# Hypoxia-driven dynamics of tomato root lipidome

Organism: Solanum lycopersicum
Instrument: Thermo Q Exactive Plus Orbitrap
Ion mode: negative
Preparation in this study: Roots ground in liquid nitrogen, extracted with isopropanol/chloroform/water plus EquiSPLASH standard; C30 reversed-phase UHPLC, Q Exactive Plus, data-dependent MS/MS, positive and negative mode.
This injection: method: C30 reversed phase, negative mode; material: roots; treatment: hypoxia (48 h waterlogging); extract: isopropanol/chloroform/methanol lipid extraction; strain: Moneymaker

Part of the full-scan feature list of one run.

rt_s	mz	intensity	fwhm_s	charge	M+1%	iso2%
1301	810.593	2.3e5	10	1	62	23
1303	216.879	2.9e5	34	-	-	-
1303	134.921	1.4e5	26	-	-	-
1303	188.887	1.4e5	35	-	-	-
1303	332.827	1.2e5	21	-	-	-
1303	158.892	1.2e5	21	-	-	-
1303	199.850	1.1e5	19	-	-	-
1303	189.888	9.8e4	31	-	-	-
1303	115.960	9.0e4	16	-	-	-
1303	159.039	7.8e4	22	-	-	-
1303	201.858	7.6e4	23	-	-	-
1303	214.909	6.4e4	18	-	-	-
1303	202.939	6.2e4	207	-	-	-
1303	116.968	5.8e4	16	-	-	-
1303	331.829	5.0e4	27	-	-	-
1304	258.901	5.5e5	24	-	-	-
1304	222.878	4.9e5	340	-	-	-
1304	100.925	3.7e5	56	-	-	-
1304	159.893	2.0e5	32	-	-	-
1304	184.889	1.5e5	335	-	-	-
1304	259.901	1.4e5	24	-	-	-
1304	333.856	9.9e4	23	-	-	-
1304	115.916	9.8e4	26	-	-	-
1304	900.671	9.4e4	8	1	48	-
1304	303.899	9.2e4	21	-	-	-
1304	334.855	9.0e4	24	-	-	-
1304	116.924	8.2e4	16	-	-	-
1304	256.906	7.1e4	21	-	-	-
1304	330.857	7.1e4	24	-	-	-
1304	135.894	6.1e4	26	-	-	-
1304	144.928	5.8e4	27	-	-	-
1304	144.916	5.1e4	16	-	-	-
1306	134.893	4.8e5	27	-	-	-
1306	219.878	3.6e5	34	-	-	-
1306	200.858	2.9e5	24	-	-	-
1306	336.856	1.4e5	24	-	-	-
1306	902.695	1.3e5	15	1	58	22
1306	338.858	6.0e4	21	-	-	-
1309	884.639	2.2e5	10	1	56	14
1309	335.856	7.7e4	13	-	-	-
1309	322.798	6.4e4	15	-	-	-
1311	912.670	2.1e5	11	1	62	24
1311	886.698	5.2e4	8	-	-	-
1313	196.878	5.6e4	29	-	-	-
1316	134.893	4.4e5	8	-	-	-
1316	115.880	6.3e4	26	-	-	-
1316	716.597	5.3e4	8	1	48	-
1317	794.613	3.6e5	11	1	58	15
1317	840.603	3.0e5	11	1	59	23
1317	165.040	1.2e5	10	-	-	-
1317	127.039	1.1e5	18	-	-	-
1317	680.618	8.9e4	10	-	-	-
1317	223.028	7.1e4	10	-	-	-
1319	239.060	1.5e5	11	-	-	-
1319	313.079	1.0e5	8	-	-	-
1321	112.980	2.2e5	37	-	-	-
1324	900.670	5.1e5	11	1	50	17
1324	146.922	3.1e5	37	-	-	-
1325	854.629	8.9e4	10	-	-	-
1329	881.652	5.0e5	11	1	61	25
1329	884.685	1.4e5	13	1	71	-
1329	843.636	8.5e4	9	-	-	-
1333	193.931	5.3e4	24	-	-	-
1335	855.636	2.2e5	11	1	50	18
1336	698.631	1.0e5	9	1	47	-
1338	812.618	3.5e5	10	1	49	13
1338	371.224	1.1e5	248	1	22	-
1338	127.039	1.1e5	24	-	-	-
1338	102.931	1.1e5	55	-	-	-
1338	112.998	8.2e4	24	-	-	-
1338	151.039	7.0e4	138	-	-	-
1340	134.893	3.8e5	22	-	-	-
1340	113.023	2.8e5	11	-	-	-
1340	130.928	2.3e5	80	-	-	-
1340	236.083	1.9e5	741	-	-	-
1340	407.169	1.0e5	59	-	-	-
1340	334.855	9.8e4	18	-	-	-
1340	115.960	8.6e4	11	-	-	-
1340	159.039	7.7e4	13	-	-	-
1340	251.885	7.1e4	27	-	-	-
1340	135.894	6.0e4	21	-	-	-
1341	117.918	4.2e5	24	-	-	-
1341	258.901	4.1e5	18	-	-	-
1341	216.879	3.1e5	24	-	-	-
1341	437.206	2.5e5	19	1	27	-
1341	200.858	2.2e5	18	-	-	-
1341	259.901	9.0e4	18	-	-	-
1341	330.857	7.9e4	19	-	-	-
1341	115.916	7.9e4	26	-	-	-
1341	210.848	6.7e4	21	-	-	-
1343	112.981	2.3e5	53	-	-	-
1343	112.980	2.1e5	35	-	-	-
1343	332.827	1.2e5	14	-	-	-
1343	583.136	1.0e5	18	1	40	-
1343	158.968	9.6e4	67	-	-	-
1343	115.915	9.1e4	19	-	-	-
1343	199.850	8.9e4	16	-	-	-
1343	333.856	8.3e4	16	-	-	-
1343	183.897	8.2e4	86	-	-	-
1343	203.883	7.6e4	21	-	-	-
1343	322.798	7.4e4	11	-	-	-
1343	160.935	7.0e4	19	-	-	-
1343	198.941	6.2e4	19	-	-	-
1343	209.849	6.2e4	19	-	-	-
1343	303.899	5.9e4	19	-	-	-
1343	144.916	5.3e4	24	-	-	-
1343	196.854	5.2e4	74	-	-	-
1344	597.189	3.2e5	40	-	-	-
1344	162.892	2.7e5	79	-	-	-
1344	643.179	1.9e5	41	1	53	22
1344	336.856	1.1e5	19	-	-	-
1344	158.892	1.1e5	21	-	-	-
1344	778.618	7.8e4	8	1	61	-
1344	332.855	6.5e4	14	-	-	-
1344	180.883	5.5e4	21	-	-	-
1344	685.503	5.5e4	8	1	45	-
1346	112.946	2.0e5	45	-	-	-
1346	710.631	1.2e5	10	-	-	-
1346	158.909	7.4e4	35	-	-	-
1346	201.858	7.3e4	16	-	-	-
1346	335.856	7.1e4	14	-	-	-
1346	257.909	6.8e4	24	-	-	-
1346	629.127	5.1e4	14	-	-	-
1348	288.865	5.8e4	76	-	-	-
1348	116.886	5.3e4	35	-	-	-
1348	196.878	5.3e4	16	-	-	-
1349	116.932	6.2e4	42	-	-	-
1351	121.028	3.0e5	297	-	-	-
1351	117.018	1.9e5	106	-	-	-
1351	103.039	1.8e5	496	-	-	-
1353	888.671	1.7e5	11	1	51	20
1356	843.636	3.4e5	10	1	60	16
1357	146.922	3.2e5	22	-	-	-
1357	976.738	1.4e5	10	1	65	-
1359	961.548	6.9e4	10	1	56	-
1360	112.945	1.9e5	16	-	-	-
1360	740.642	1.6e5	10	1	42	-
1360	808.629	1.2e5	11	1	36	-
1360	127.039	1.1e5	26	-	-	-
1360	854.619	8.3e4	13	-	-	-
1360	193.931	6.0e4	29	-	-	-
1362	216.853	2.6e5	6	-	-	-
1362	148.938	8.7e4	183	-	-	-
1362	698.631	7.7e4	10	1	62	-
1364	332.827	9.8e4	15	-	-	-
1365	113.023	3.0e5	10	-	-	-
1365	176.912	2.1e5	6	-	-	-
1365	765.625	1.6e5	10	1	57	25
1365	916.710	1.6e5	18	1	74	27
1365	811.631	1.3e5	8	-	-	-
1365	157.900	8.4e4	26	-	-	-
1365	334.855	7.9e4	27	-	-	-
1365	199.850	6.2e4	16	-	-	-
1365	330.857	5.6e4	27	-	-	-
1367	113.925	5.4e5	10	-	-	-
1367	118.923	4.5e5	52	-	-	-
1367	258.901	3.5e5	27	-	-	-
1367	136.890	1.5e5	26	-	-	-
1367	336.856	1.2e5	26	-	-	-
1367	112.990	1.0e5	424	-	-	-
1367	158.968	8.7e4	15	-	-	-
1367	115.915	7.4e4	16	-	-	-
1367	115.960	7.2e4	26	-	-	-
1367	159.039	6.9e4	27	-	-	-
1367	194.883	5.7e4	26	-	-	-
1367	335.856	5.6e4	13	-	-	-
1369	134.893	4.5e5	21	-	-	-
1369	112.987	2.0e5	15	-	-	-
1369	128.927	1.2e5	31	-	-	-
1369	135.894	7.0e4	24	-	-	-
1369	146.938	6.4e4	13	-	-	-
1370	824.608	5.3e5	10	1	58	22
1370	664.626	6.6e4	10	1	58	-
1370	727.621	5.8e4	6	-	-	-
1372	898.655	3.6e5	11	1	56	19
1372	115.915	7.3e4	24	-	-	-
1372	700.601	6.5e4	8	-	-	-
1372	341.240	5.7e4	67	-	-	-
1373	113.024	2.4e5	13	-	-	-
1375	383.259	4.4e5	193	-	-	-
1375	415.224	2.0e5	243	-	-	-
1375	869.652	1.0e5	11	1	58	-
1375	102.932	6.2e4	131	-	-	-
1377	881.652	2.6e5	10	1	66	20
1377	113.023	2.3e5	6	-	-	-
1378	728.643	9.3e4	8	1	53	-
1380	260.916	8.0e4	88	-	-	-
1380	115.880	5.8e4	21	-	-	-
1380	159.041	5.0e4	16	-	-	-
1382	113.925	5.5e5	23	-	-	-
1382	114.933	4.1e5	42	-	-	-
1382	100.925	3.4e5	40	-	-	-
1382	112.980	2.4e5	32	-	-	-
1382	200.858	2.1e5	29	-	-	-
1382	112.946	2.0e5	8	-	-	-
1382	221.878	2.0e5	53	-	-	-
1382	134.921	1.2e5	44	-	-	-
1382	158.968	1.0e5	36	-	-	-
1382	115.915	9.9e4	11	-	-	-
1382	884.639	9.6e4	13	1	61	-
1382	155.070	7.4e4	21	-	-	-
1382	119.923	6.1e4	6	-	-	-
1382	338.858	5.0e4	10	-	-	-
1383	184.889	1.4e5	52	1	20	63
1383	248.960	1.3e5	48	-	-	-
1383	158.892	9.9e4	15	-	-	-
1383	333.856	7.9e4	26	-	-	-
1383	236.930	7.9e4	27	-	-	-
1383	115.879	7.9e4	24	-	-	-
1383	124.990	6.9e4	59	-	-	-
1383	115.916	6.9e4	10	-	-	-
1383	410.843	5.1e4	10	-	-	-
1386	800.618	3.5e5	10	1	49	14
1386	740.642	9.9e4	8	1	47	-
1388	112.945	2.1e5	16	-	-	-
1390	146.923	3.4e5	44	-	-	-
1390	239.060	1.7e5	10	-	-	-
1390	165.040	1.1e5	8	-	-	-
1390	313.079	8.7e4	10	-	-	-
1390	223.028	7.0e4	11	-	-	-
1390	101.634	5.3e4	8	-	-	-
1394	112.980	2.2e5	26	-	-	-
1394	127.039	1.1e5	27	-	-	-
1394	112.998	8.7e4	45	-	-	-
1394	232.931	5.1e4	40	-	-	-
1396	287.866	5.7e4	32	-	-	-
1398	112.946	2.0e5	27	-	-	-
1398	156.894	1.5e5	27	-	-	-
1398	212.849	9.4e4	18	-	-	-
1398	158.980	6.6e4	13	-	-	-
1398	233.930	6.3e4	23	-	-	-
1398	210.848	5.3e4	18	-	-	-
1399	258.901	3.4e5	18	-	-	-
1399	158.892	1.0e5	18	-	-	-
1399	336.856	1.0e5	18	-	-	-
1399	644.181	9.6e4	19	-	-	-
1399	189.888	9.1e4	23	-	-	-
1399	199.850	6.7e4	18	-	-	-
1399	158.911	5.3e4	15	-	-	-
1401	261.914	1.6e5	122	-	-	-
1401	895.667	1.5e5	8	1	58	-
1401	826.633	8.4e4	11	1	59	-
1401	259.901	8.1e4	18	-	-	-
1401	157.900	7.9e4	18	-	-	-
1401	900.715	7.1e4	8	1	42	-
1401	116.968	5.0e4	21	-	-	-
1402	118.926	2.3e5	21	-	-	-
1402	218.878	1.9e5	36	-	-	-
1402	136.890	1.3e5	18	-	-	-
1402	341.240	5.4e4	23	-	-	-
1404	585.525	4.3e5	13	1	58	12
1404	694.636	2.4e5	10	1	48	-
1404	187.888	1.5e5	52	-	-	-
1404	158.981	7.8e4	13	-	-	-
1404	808.613	7.8e4	6	-	-	-
1406	222.878	5.5e5	53	-	-	-
1406	113.925	5.2e5	13	-	-	-
1406	224.880	2.2e5	23	-	-	-
1406	112.981	1.8e5	10	-	-	-
1406	188.887	1.5e5	55	-	-	-
1406	353.212	1.3e5	279	-	-	-
1406	161.893	1.3e5	52	-	-	-
1406	583.136	7.9e4	19	-	-	-
1406	236.930	7.1e4	19	-	-	-
1406	115.916	6.8e4	10	-	-	-
1406	762.623	6.8e4	6	-	-	-
1406	159.041	6.4e4	12	-	-	-
1406	115.960	6.2e4	19	-	-	-
1406	115.880	6.1e4	11	-	-	-
1406	930.726	5.8e4	10	1	63	-
1406	170.832	5.6e4	15	-	-	-
1406	192.882	5.5e4	16	-	-	-
1406	196.878	5.2e4	19	-	-	-
1407	113.023	2.8e5	20	-	-	-
1407	200.858	1.9e5	18	-	-	-
1407	160.892	1.9e5	79	-	-	-
1407	384.263	1.3e5	138	-	-	-
1407	158.968	9.0e4	15	-	-	-
1407	333.856	9.0e4	18	-	-	-
1407	330.857	7.8e4	18	-	-	-
1407	115.915	7.3e4	21	-	-	-
1407	251.885	6.8e4	19	-	-	-
1407	158.969	6.5e4	11	-	-	-
1407	416.228	5.5e4	47	-	-	-
1407	194.878	5.3e4	50	-	-	-
1409	838.631	1.7e5	9	1	58	-
1409	725.650	1.2e5	7	-	-	-
1409	792.634	6.8e4	10	-	-	-
1411	724.647	1.6e5	9	-	-	-
1418	883.667	2.7e5	8	1	59	20
1420	898.699	9.6e4	8	1	64	20
1420	127.039	7.8e4	9	-	-	-
1422	113.988	3.2e5	10	-	-	-
1423	975.564	1.0e5	9	1	65	31
1423	974.564	5.2e4	8	-	-	-
1427	585.526	1.5e5	17	1	44	9
1427	148.938	9.4e4	65	-	-	-
1428	370.222	5.1e5	28	-	-	-
1428	383.259	4.4e5	29	1	31	-
1428	712.647	4.0e5	8	1	52	13
1428	780.634	1.6e5	8	1	47	-
1428	643.179	1.3e5	21	1	53	19
1428	637.557	8.7e4	9	1	41	-
1428	158.892	6.9e4	9	-	-	-
1428	571.510	5.5e4	22	1	57	-
1430	121.028	3.2e5	39	-	-	-
1430	433.369	3.1e5	28	-	-	-
1430	597.189	3.1e5	19	1	30	-
1430	551.199	2.8e5	21	-	-	-
1430	112.980	2.1e5	12	-	-	-
1430	112.946	1.6e5	8	-	-	-
1430	407.169	1.0e5	23	-	-	-
1430	127.039	1.0e5	8	-	-	-
1430	145.926	8.3e4	24	-	-	-
1430	112.978	7.0e4	16	-	-	-
1432	113.925	4.8e5	10	-	-	-
1432	156.894	1.2e5	13	-	-	-
1432	112.998	9.3e4	37	-	-	-
1432	173.925	7.3e4	25	-	-	-
1432	912.670	6.4e4	10	-	-	-
1433	112.980	2.4e5	21	-	-	-
1433	158.892	8.8e4	10	-	-	-
1433	115.916	5.6e4	21	-	-	-
1435	156.980	5.3e5	27	-	-	-
1435	189.920	3.1e5	27	-	-	-
1435	142.928	3.0e5	23	-	-	-
1435	437.206	2.5e5	21	1	22	-
1435	112.945	2.3e5	13	-	-	-
1435	160.917	1.8e5	23	-	-	-
1435	259.901	6.5e4	18	-	-	-
1435	209.849	5.6e4	19	-	-	-
1435	978.754	5.4e4	8	-	-	-
1435	115.941	5.2e4	23	-	-	-
1435	329.902	5.0e4	23	-	-	-
1436	724.647	5.3e5	8	1	50	15
1436	101.932	3.1e5	26	1	9	16
1436	415.224	2.1e5	27	1	27	-
1436	792.634	1.9e5	10	1	61	-
1436	182.988	1.6e5	712	-	-	-
1436	187.888	1.3e5	23	-	-	-
1436	434.372	1.2e5	26	-	-	-
1436	112.990	9.4e4	26	-	-	-
1436	838.624	8.5e4	8	-	-	-
1436	839.626	7.6e4	8	-	-	-
1436	583.137	6.3e4	19	-	-	-
1436	157.900	6.0e4	23	-	-	-
1436	227.982	5.3e4	23	-	-	-
1438	216.879	3.0e5	23	-	-	-
1438	113.023	2.9e5	19	-	-	-
1438	353.212	1.5e5	29	1	19	-
1438	371.224	1.2e5	29	-	-	-
1438	127.039	1.1e5	20	-	-	-
1438	164.895	9.4e4	24	-	-	-
1438	102.931	8.5e4	21	-	-	-
1438	845.651	8.1e4	10	-	-	-
1438	552.203	8.0e4	21	-	-	-
1438	115.915	7.4e4	23	-	-	-
1438	115.960	7.4e4	16	-	-	-
1438	334.855	7.1e4	19	-	-	-
1438	193.027	7.1e4	207	-	-	-
1438	206.972	6.7e4	28	-	-	-
1438	159.039	6.3e4	18	-	-	-
1438	101.940	6.2e4	26	-	-	-
1438	204.882	5.9e4	24	-	-	-
1438	115.923	5.6e4	24	-	-	-
1438	119.923	5.1e4	18	-	-	-
1440	114.933	3.3e5	26	-	-	-
1440	220.877	3.2e5	23	-	-	-
1440	162.892	2.6e5	23	-	-	-
1440	112.980	2.5e5	19	-	-	-
1440	218.878	1.7e5	23	-	-	-
1440	161.893	9.9e4	23	-	-	-
1440	343.853	9.1e4	23	-	-	-
1440	101.923	8.1e4	24	-	-	-
1440	340.860	7.3e4	26	-	-	-
1440	233.930	7.2e4	25	-	-	-
1440	180.883	6.6e4	18	-	-	-
1440	135.894	5.5e4	21	-	-	-
1441	113.925	4.6e5	15	-	-	-
1441	134.893	3.9e5	18	-	-	-
1441	133.922	3.8e5	24	1	12	-
1441	160.973	3.5e5	26	-	-	-
1441	219.878	3.2e5	23	-	-	-
1441	117.918	3.1e5	26	-	-	-
1441	147.920	2.5e5	738	-	-	-
1441	258.901	2.4e5	19	-	-	-
1441	145.930	2.4e5	24	-	-	-
1441	342.855	2.2e5	26	-	-	-
1441	221.878	2.2e5	21	-	-	-
1441	224.880	2.0e5	23	-	-	-
1441	130.928	1.8e5	24	-	-	-
1441	213.910	1.5e5	21	-	-	-
1441	184.889	1.4e5	23	1	22	59
1441	210.916	1.0e5	23	-	-	-
1441	106.917	1.0e5	182	-	-	-
1441	134.921	1.0e5	23	-	-	-
1441	332.827	1.0e5	18	-	-	-
1441	336.856	9.3e4	16	-	-	-
1441	290.866	8.7e4	24	-	-	-
1441	251.885	8.5e4	21	-	-	-
